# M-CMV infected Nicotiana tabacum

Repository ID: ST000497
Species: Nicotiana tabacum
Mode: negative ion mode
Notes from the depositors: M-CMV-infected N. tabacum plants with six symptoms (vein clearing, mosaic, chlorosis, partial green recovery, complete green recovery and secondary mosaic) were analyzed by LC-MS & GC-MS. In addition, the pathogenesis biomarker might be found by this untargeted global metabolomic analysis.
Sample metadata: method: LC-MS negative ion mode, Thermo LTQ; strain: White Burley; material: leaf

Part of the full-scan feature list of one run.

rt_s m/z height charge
290 703.9 9.8e2 -
290 815.7 9.3e2 -
290 607.3 8.7e2 -
290 844.0 7.9e2 -
290 178.4 2.7e3 -
290 383.3 2.6e3 -
290 671.4 2.5e3 1
290 575.4 2.2e3 -
290 96.1 1.6e3 -
290 576.5 1.4e3 -
290 517.2 1.0e3 -
290 469.2 1.0e3 -
290 456.5 1.0e3 -
290 688.4 8.3e2 -
291 343.4 5.0e3 -
291 791.3 3.7e3 -
291 307.3 3.0e3 -
291 267.0 1.6e3 -
291 367.3 1.5e3 -
291 372.6 1.5e3 -
291 567.3 1.1e3 -
291 518.4 1.1e3 -
291 616.9 8.5e2 -
291 675.2 7.8e2 1
291 538.9 7.4e2 -
291 503.5 1.8e3 -
291 320.4 1.1e3 -
291 371.2 1.1e3 -
291 370.2 9.3e2 -
291 564.0 8.9e2 -
291 388.5 8.6e2 -
291 465.4 7.6e2 -
292 228.9 5.5e3 -
292 645.5 1.8e3 -
292 387.3 1.3e3 -
292 951.7 1.1e3 -
292 352.5 9.6e2 -
292 708.4 8.8e2 -
292 410.7 7.5e2 -
292 729.3 7.2e2 -
292 299.3 4.3e3 1
292 521.4 1.8e3 -
292 386.6 8.8e2 -
292 477.5 8.0e2 -
292 656.5 7.8e2 -
292 659.1 7.8e2 -
293 114.1 3.1e3 -
293 867.7 2.7e3 -
293 522.6 1.0e3 -
293 584.5 9.3e2 -
293 869.2 7.4e2 -
293 287.4 5.8e3 -
293 505.4 4.0e3 1
293 619.5 2.1e3 1
293 504.6 1.5e3 -
293 611.1 1.3e3 -
293 370.6 1.2e3 -
293 321.4 1.1e3 -
293 489.2 1.1e3 -
293 427.1 9.4e2 -
293 727.4 8.7e2 -
293 694.7 8.1e2 -
293 712.9 7.7e2 -
293 435.3 7.5e2 -
294 328.3 3.6e3 -
294 647.5 1.2e3 -
294 445.4 1.2e3 -
294 421.2 1.0e3 -
294 685.2 8.6e2 -
294 409.4 8.1e2 -
294 169.0 2.9e3 -
294 376.2 2.5e3 -
294 330.4 1.7e3 -
294 977.6 1.4e3 -
294 335.2 1.4e3 -
294 498.9 1.1e3 -
294 674.8 9.8e2 -
294 196.2 9.1e2 -
294 704.5 9.0e2 -
294 451.2 8.4e2 -
294 626.8 8.0e2 -
295 325.3 5.6e3 -
295 381.2 3.7e3 -
295 499.3 2.4e3 1
295 349.3 2.3e3 -
295 382.2 2.1e3 -
295 699.3 1.1e3 1
295 364.5 1.1e3 -
295 414.6 1.0e3 -
295 629.0 9.5e2 -
295 604.0 8.9e2 -
295 236.3 8.5e2 -
295 719.4 7.6e2 -
295 771.6 7.2e2 -
295 607.4 5.6e3 -
295 667.6 3.7e3 1
295 697.1 1.7e3 -
295 440.7 1.7e3 1
295 230.0 9.9e2 -
295 705.4 9.9e2 -
